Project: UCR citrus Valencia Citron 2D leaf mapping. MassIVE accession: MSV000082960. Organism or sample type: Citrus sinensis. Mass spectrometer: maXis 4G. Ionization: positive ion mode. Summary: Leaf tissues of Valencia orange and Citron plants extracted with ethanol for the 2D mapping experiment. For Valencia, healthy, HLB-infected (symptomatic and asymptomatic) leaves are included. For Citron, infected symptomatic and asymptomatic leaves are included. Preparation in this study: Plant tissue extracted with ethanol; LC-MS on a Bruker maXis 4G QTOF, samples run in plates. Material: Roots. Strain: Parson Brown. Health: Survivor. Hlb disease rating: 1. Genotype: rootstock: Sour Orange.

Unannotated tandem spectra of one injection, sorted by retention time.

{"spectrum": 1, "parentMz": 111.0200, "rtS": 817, "peak_mz": [111.0201, 109.0200, 108.9191, 107.0134, 106.0138, 98.0074, 97.0090, 89.0016, 88.0041, 82.9349], "y": [278, 936, 64, 218, 949, 376, 1000, 124, 282, 137]}

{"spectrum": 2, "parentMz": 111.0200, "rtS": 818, "peak_mz": [111.0233, 109.0179, 107.0162, 106.0148, 101.9497, 101.0139, 100.0123, 98.0074, 97.0104, 96.9893, 89.0008, 88.0045, 84.0826, 79.0020], "y": [91, 329, 64, 490, 68, 66, 110, 89, 1000, 62, 155, 198, 51, 91]}

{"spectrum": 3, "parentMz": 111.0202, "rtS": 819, "peak_mz": [111.0209, 107.0112, 106.0137, 100.0143, 98.1224, 97.0091, 88.0015], "y": [78, 97, 806, 245, 41, 1000, 279]}

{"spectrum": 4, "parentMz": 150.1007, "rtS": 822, "peak_mz": [150.1003, 133.0716, 110.0708, 90.9788, 82.9435, 80.9453], "y": [1000, 277, 91, 166, 233, 324]}

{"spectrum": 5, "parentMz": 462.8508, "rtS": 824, "peak_mz": [428.7324, 368.9410, 341.1018, 306.1580, 296.8607, 294.9293, 257.0764, 256.8136, 227.9544, 226.9514, 182.8885, 158.9643, 107.9720, 90.9777], "y": [98, 70, 73, 67, 67, 79, 73, 65, 87, 1000, 81, 500, 104, 410]}

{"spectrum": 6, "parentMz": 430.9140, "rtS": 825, "peak_mz": [428.3110, 428.2158, 393.2848, 325.3200, 227.1855, 226.9496, 216.9246, 216.8853, 203.1462, 185.8801, 184.8900, 158.9648, 118.9654, 90.9777], "y": [226, 101, 163, 101, 121, 1000, 101, 97, 125, 97, 331, 183, 105, 444]}

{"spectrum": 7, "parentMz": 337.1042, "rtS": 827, "peak_mz": [337.1022, 335.1933, 314.9381, 312.9475, 297.1355, 296.3370, 265.9833, 235.1274, 226.9321, 226.1023, 197.0491, 193.8660, 184.8775, 135.0046], "y": [1000, 80, 73, 83, 69, 73, 38, 80, 45, 76, 62, 69, 59, 80]}

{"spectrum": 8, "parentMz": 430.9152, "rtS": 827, "peak_mz": [429.2221, 428.7278, 428.2956, 389.2737, 365.1382, 362.9214, 349.0213, 227.9601, 226.9503, 176.0439, 175.0358, 158.9636, 90.9780, 80.9458], "y": [152, 142, 92, 121, 85, 106, 110, 89, 1000, 82, 92, 323, 273, 96]}

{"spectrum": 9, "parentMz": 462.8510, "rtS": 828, "peak_mz": [460.8006, 394.1447, 393.1199, 302.8269, 228.9676, 226.9514, 225.9343, 202.9469, 158.9645, 158.0068, 139.0524, 118.9761, 90.9764, 82.9446], "y": [79, 89, 86, 98, 92, 1000, 86, 165, 390, 86, 114, 86, 178, 98]}

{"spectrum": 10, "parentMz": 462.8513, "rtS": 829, "peak_mz": [428.2285, 397.0835, 381.0059, 301.1141, 292.1282, 290.9617, 265.9506, 252.8614, 226.9518, 226.9217, 216.9347, 158.9660, 146.0367, 107.9634], "y": [185, 98, 87, 95, 98, 109, 98, 120, 1000, 193, 109, 771, 116, 95]}

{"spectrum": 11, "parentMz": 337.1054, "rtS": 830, "peak_mz": [337.1063, 335.1307, 321.2952, 291.0004, 279.0989, 278.1629, 270.8645, 253.0552, 200.9518, 181.0807, 178.0580, 146.9185, 111.1151, 97.1018], "y": [1000, 77, 87, 70, 73, 110, 73, 100, 67, 73, 67, 80, 150, 67]}

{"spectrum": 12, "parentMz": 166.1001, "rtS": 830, "peak_mz": [166.0994, 150.0645, 149.0788, 139.0968, 132.0662, 125.0811, 124.0860, 120.0781, 119.9603, 109.0752, 106.9078, 104.9888, 83.0272, 80.9470], "y": [1000, 50, 66, 72, 33, 130, 357, 64, 39, 125, 75, 72, 30, 91]}

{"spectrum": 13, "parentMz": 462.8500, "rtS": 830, "peak_mz": [460.9777, 336.9899, 336.9511, 324.7876, 311.9427, 293.9286, 275.0277, 226.9509, 204.8908, 197.1325, 184.8916, 158.9634, 147.0476, 90.9763], "y": [87, 122, 126, 83, 114, 102, 118, 937, 83, 91, 94, 689, 130, 1000]}

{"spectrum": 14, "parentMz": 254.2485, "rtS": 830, "peak_mz": [254.2505, 243.8923, 237.1620, 229.9551, 213.2441, 212.2382, 212.1036, 196.1041, 194.1769, 161.0704, 129.9194, 99.1191, 97.0866, 83.0877], "y": [1000, 84, 120, 80, 139, 248, 80, 73, 95, 88, 106, 113, 99, 77]}

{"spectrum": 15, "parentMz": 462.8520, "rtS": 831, "peak_mz": [460.3362, 326.9709, 326.8703, 306.8960, 256.9622, 249.0435, 226.9528, 226.9154, 208.9587, 190.8991, 188.9091, 158.9677, 90.9757, 80.9467], "y": [118, 90, 111, 101, 101, 97, 1000, 132, 87, 122, 97, 566, 552, 104]}

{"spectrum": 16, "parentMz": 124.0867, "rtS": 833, "peak_mz": [124.0870, 83.0589], "y": [1000, 13]}

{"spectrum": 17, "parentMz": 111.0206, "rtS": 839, "peak_mz": [109.0209, 107.0115, 106.0156, 102.9585, 100.0145, 97.0103, 88.0044, 74.9377], "y": [349, 237, 346, 50, 77, 1000, 287, 44]}

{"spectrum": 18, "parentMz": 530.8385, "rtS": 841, "peak_mz": [528.9561, 500.8049, 443.7927, 362.9285, 357.1538, 316.8340, 303.2006, 294.9427, 226.9533, 207.0012, 190.9025, 160.9976, 158.9632, 90.9755], "y": [86, 86, 86, 176, 83, 83, 89, 214, 1000, 160, 211, 86, 288, 377]}

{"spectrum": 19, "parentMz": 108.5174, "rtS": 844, "peak_mz": [98.9484], "y": [1000]}

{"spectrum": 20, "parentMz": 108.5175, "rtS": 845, "peak_mz": [108.1285, 108.0814, 108.0543, 107.9630], "y": [217, 1000, 150, 400]}

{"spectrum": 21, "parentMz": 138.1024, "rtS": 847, "peak_mz": [138.1010, 118.9718, 116.9712], "y": [1000, 72, 67]}

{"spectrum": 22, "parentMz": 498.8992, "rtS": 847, "peak_mz": [430.9120, 424.8384, 362.9268, 328.9200, 320.8605, 298.8571, 272.9799, 252.8465, 228.0357, 226.9514, 216.9205, 158.9615, 96.9202, 90.9756], "y": [135, 92, 296, 105, 138, 89, 92, 86, 89, 1000, 161, 540, 95, 365]}

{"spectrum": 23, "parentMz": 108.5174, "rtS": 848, "peak_mz": [98.9499], "y": [1000]}

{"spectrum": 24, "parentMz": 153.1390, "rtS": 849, "peak_mz": [153.1404, 135.0467, 126.0653, 125.1069, 125.0785, 124.0817, 111.0535, 110.0704], "y": [1000, 42, 53, 44, 34, 40, 40, 46]}

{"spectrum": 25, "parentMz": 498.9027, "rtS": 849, "peak_mz": [496.4013, 430.9007, 430.8447, 362.9258, 327.2241, 249.1228, 226.9512, 216.9252, 200.9463, 159.9698, 158.9631, 107.9698, 90.9769, 90.9580], "y": [128, 262, 103, 181, 106, 153, 1000, 125, 112, 209, 184, 125, 337, 94]}

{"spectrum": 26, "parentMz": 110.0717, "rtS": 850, "peak_mz": [110.0697, 106.0131, 97.0120, 88.0033], "y": [1000, 104, 40, 57]}

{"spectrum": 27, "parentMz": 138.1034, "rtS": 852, "peak_mz": [138.1009, 121.0759, 120.0541, 115.9650, 110.0745, 97.0776, 80.9483], "y": [1000, 70, 132, 47, 82, 76, 67]}

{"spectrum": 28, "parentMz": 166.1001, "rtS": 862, "peak_mz": [166.1021, 150.0920, 149.0665, 147.0890, 126.0674, 125.1063, 125.0837, 124.0874, 123.0466, 107.9633, 80.9433], "y": [1000, 94, 91, 44, 77, 87, 490, 309, 64, 77, 70]}

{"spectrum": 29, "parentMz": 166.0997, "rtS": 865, "peak_mz": [166.0979, 149.1062, 148.0866, 126.0902, 125.1112, 125.0862, 124.0869, 121.0735, 111.0678, 107.0585, 95.0561, 84.0424, 83.0572, 80.9478], "y": [1000, 41, 100, 50, 72, 137, 658, 39, 65, 46, 115, 41, 98, 48]}

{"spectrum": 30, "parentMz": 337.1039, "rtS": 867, "peak_mz": [337.1053, 335.2613, 297.3338, 292.8798, 280.2644, 268.9612, 226.9448, 200.0308, 184.8862, 173.9452, 139.0304, 129.0378, 83.0831, 80.9489], "y": [1000, 98, 62, 62, 68, 148, 68, 47, 98, 98, 62, 47, 77, 124]}

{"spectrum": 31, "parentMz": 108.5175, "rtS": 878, "peak_mz": [106.0150, 104.0377, 98.0131, 90.9394, 88.0019, 87.0042], "y": [286, 100, 1000, 95, 120, 133]}

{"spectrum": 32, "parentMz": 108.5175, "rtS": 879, "peak_mz": [106.0131, 105.0140, 101.0099, 100.0140, 98.9949, 98.9525, 98.0132, 97.0117, 96.0118, 89.0085, 88.0042, 87.0044, 74.9378, 74.9251], "y": [206, 225, 51, 57, 53, 45, 1000, 142, 192, 69, 111, 565, 45, 45]}

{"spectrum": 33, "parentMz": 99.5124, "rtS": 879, "peak_mz": [98.0080, 97.0095, 96.0089, 92.9468, 88.0044, 87.0045], "y": [194, 1000, 56, 37, 386, 43]}

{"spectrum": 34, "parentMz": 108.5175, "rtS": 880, "peak_mz": [106.0152, 105.0119, 104.0352, 99.0121, 98.0122, 97.0084, 96.0089, 95.0089, 89.0107, 88.0023, 87.0050, 86.9700, 85.9936, 84.9616], "y": [160, 134, 148, 62, 818, 191, 785, 129, 100, 77, 1000, 74, 77, 60]}

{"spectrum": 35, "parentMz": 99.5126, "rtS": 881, "peak_mz": [98.0075, 97.0098, 96.0084, 93.0029, 92.9487, 89.0022, 88.0033, 87.0057], "y": [119, 1000, 87, 47, 50, 97, 218, 160]}

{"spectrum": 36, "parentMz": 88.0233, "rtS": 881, "peak_mz": [88.1119, 88.0026, 87.9577, 87.0261, 87.0041], "y": [48, 121, 136, 92, 1000]}

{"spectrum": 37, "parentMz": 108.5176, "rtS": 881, "peak_mz": [107.0176, 106.0193, 105.0134, 104.0170, 101.0081, 100.0105, 98.0135, 97.9975, 97.0283, 96.0100, 95.0269, 89.0033, 87.0041, 78.0004], "y": [83, 66, 116, 107, 63, 73, 305, 54, 57, 760, 57, 69, 1000, 88]}

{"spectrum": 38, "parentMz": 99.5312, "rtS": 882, "peak_mz": [98.0083, 97.1161, 97.0091, 96.0107, 92.9987, 88.9951, 88.0230, 88.0050, 87.0047, 78.9979, 74.9166], "y": [222, 43, 1000, 193, 37, 43, 159, 211, 337, 37, 35]}

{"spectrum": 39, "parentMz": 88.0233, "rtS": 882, "peak_mz": [86.0284, 85.9997, 78.0002, 77.0014, 76.9330, 74.9372], "y": [625, 1000, 917, 542, 375, 833]}

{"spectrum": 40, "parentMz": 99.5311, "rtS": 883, "peak_mz": [98.0088, 97.0270, 97.0102, 96.0097, 90.9463, 89.9523, 89.0013, 88.0242, 88.0048, 87.9496, 87.0042, 86.9840, 79.0185, 74.9359], "y": [79, 237, 781, 1000, 111, 39, 99, 178, 194, 69, 736, 35, 35, 62]}

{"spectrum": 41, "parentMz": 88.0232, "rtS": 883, "peak_mz": [88.0216, 86.0089, 85.0063, 78.0011], "y": [429, 1000, 337, 364]}

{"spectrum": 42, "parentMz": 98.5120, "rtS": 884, "peak_mz": [97.0094, 96.0089, 95.0114, 90.9454, 88.0030, 87.0043, 86.0077, 77.9981], "y": [201, 1000, 55, 49, 47, 732, 81, 54]}

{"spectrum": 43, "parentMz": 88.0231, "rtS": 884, "peak_mz": [88.0224, 86.0054, 77.9975, 77.0010, 74.9365], "y": [203, 1000, 162, 230, 74]}

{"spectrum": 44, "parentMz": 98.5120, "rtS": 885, "peak_mz": [96.0090, 95.0116, 90.9479, 88.0230, 87.0043, 77.9996], "y": [1000, 52, 93, 32, 785, 37]}

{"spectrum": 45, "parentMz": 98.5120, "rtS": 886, "peak_mz": [97.0091, 96.0090, 87.0045, 86.0066], "y": [54, 1000, 711, 57]}

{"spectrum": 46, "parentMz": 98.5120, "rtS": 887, "peak_mz": [97.0097, 96.0095, 95.0124, 90.9477, 87.0045, 86.0068, 78.0013], "y": [46, 1000, 53, 85, 885, 63, 32]}

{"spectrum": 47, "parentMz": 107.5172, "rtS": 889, "peak_mz": [105.0144, 104.0196, 100.9421, 99.0050, 98.0197, 97.9525, 95.0122, 90.9002, 87.0030, 86.0063, 81.9973, 80.8809, 77.0023], "y": [81, 154, 50, 47, 52, 84, 394, 55, 78, 1000, 78, 97, 91]}

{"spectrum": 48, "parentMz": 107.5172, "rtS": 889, "peak_mz": [105.0146, 98.0142, 97.0089, 95.0337, 95.0119, 87.0035, 86.0064, 78.9963, 77.9648], "y": [204, 140, 172, 84, 1000, 356, 648, 100, 108]}

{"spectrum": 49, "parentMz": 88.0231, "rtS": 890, "peak_mz": [86.0067, 85.8655, 77.9985], "y": [1000, 50, 270]}

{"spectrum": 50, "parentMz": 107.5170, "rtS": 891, "peak_mz": [104.0363, 104.0190, 101.0230, 99.0149, 98.8799, 97.0093, 96.0132, 95.0106, 87.0030, 86.0859, 86.0065], "y": [62, 87, 60, 73, 34, 64, 146, 703, 281, 62, 1000]}

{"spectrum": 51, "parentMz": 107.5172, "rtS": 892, "peak_mz": [104.0162, 98.0115, 97.0068, 95.0126, 91.8905, 90.9464, 87.0613, 86.0074, 78.9972, 78.9726], "y": [119, 157, 309, 818, 165, 102, 153, 1000, 81, 131]}

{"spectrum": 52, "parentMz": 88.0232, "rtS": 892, "peak_mz": [86.0065, 83.0209, 77.9993, 77.0019], "y": [1000, 155, 201, 116]}

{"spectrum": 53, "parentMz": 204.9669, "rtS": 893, "peak_mz": [204.9655, 192.0415, 188.9275, 186.9353, 185.0606, 183.0380, 181.9494, 173.0499, 172.0271, 163.9432, 160.0209, 146.9621, 146.1229, 114.9707], "y": [389, 1000, 177, 242, 444, 177, 505, 177, 449, 409, 348, 247, 177, 242]}

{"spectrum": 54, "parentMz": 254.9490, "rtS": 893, "peak_mz": [251.9018, 250.9317, 243.0613, 241.0170, 231.9325, 230.9286, 213.9229, 203.9401, 201.9220, 198.9198, 185.9298, 183.9004, 113.9697, 113.1318], "y": [151, 222, 193, 170, 250, 132, 1000, 222, 203, 123, 123, 137, 123, 160]}

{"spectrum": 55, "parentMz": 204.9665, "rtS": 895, "peak_mz": [197.9406, 192.0402, 187.9539, 185.0604, 182.0064, 181.0361, 178.0569, 172.0301, 169.0179, 163.9380, 150.0166, 139.9941, 128.9507, 108.9585], "y": [139, 1000, 131, 198, 135, 148, 207, 553, 143, 232, 139, 211, 152, 152]}

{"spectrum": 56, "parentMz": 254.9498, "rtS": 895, "peak_mz": [254.9487, 252.9447, 250.9366, 231.9321, 230.9419, 215.9252, 213.9276, 213.7985, 212.9642, 210.9294, 207.9447, 203.9385, 169.9362, 84.9578], "y": [281, 138, 152, 521, 129, 120, 1000, 124, 217, 157, 138, 157, 470, 281]}

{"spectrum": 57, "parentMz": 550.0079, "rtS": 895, "peak_mz": [539.0035, 538.5009, 527.9917, 527.4952, 526.9924, 526.0024, 321.9282, 250.9027, 151.9804, 133.9698, 116.9593, 115.9603], "y": [55, 69, 71, 227, 1000, 65, 33, 31, 81, 207, 32, 160]}

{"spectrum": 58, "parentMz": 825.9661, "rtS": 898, "peak_mz": [825.9652, 695.9418, 693.9479, 583.9275, 581.9360, 469.9238, 358.8812, 357.9102, 355.9135, 339.8922, 266.8851, 265.8969, 264.8901, 263.9050], "y": [1000, 39, 127, 39, 130, 51, 32, 46, 42, 36, 41, 33, 34, 62]}

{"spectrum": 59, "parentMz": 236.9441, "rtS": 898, "peak_mz": [231.9350, 213.9218, 211.9256, 204.9470, 203.9392, 201.9207, 196.9133, 195.9110, 186.9371, 183.9128, 169.9325, 168.9224, 167.9189, 102.9728], "y": [547, 1000, 125, 334, 226, 174, 134, 164, 226, 180, 666, 252, 216, 141]}

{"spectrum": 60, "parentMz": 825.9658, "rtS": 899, "peak_mz": [825.9664, 695.9573, 693.9348, 581.9416, 523.9573, 469.9190, 451.9109, 449.9080, 359.9055, 357.9063, 337.8921, 335.9092, 265.8976, 263.9019], "y": [1000, 62, 133, 106, 45, 59, 45, 62, 70, 89, 45, 46, 49, 62]}

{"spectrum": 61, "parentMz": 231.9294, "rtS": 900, "peak_mz": [230.0906, 229.9361, 226.9581, 213.0553, 197.0428, 188.0406, 179.0144, 168.9233, 167.9539, 166.9290, 160.9052, 148.0530, 109.9464, 78.0405], "y": [1000, 102, 102, 83, 107, 284, 80, 143, 107, 146, 116, 80, 80, 88]}

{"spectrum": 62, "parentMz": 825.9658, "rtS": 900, "peak_mz": [825.9675, 693.9468, 673.9246, 583.9244, 581.9390, 561.9283, 469.9163, 449.9028, 357.9037, 339.8936, 337.8987, 335.8907, 263.9041, 245.8958], "y": [1000, 175, 53, 81, 201, 66, 95, 57, 85, 53, 116, 62, 146, 48]}
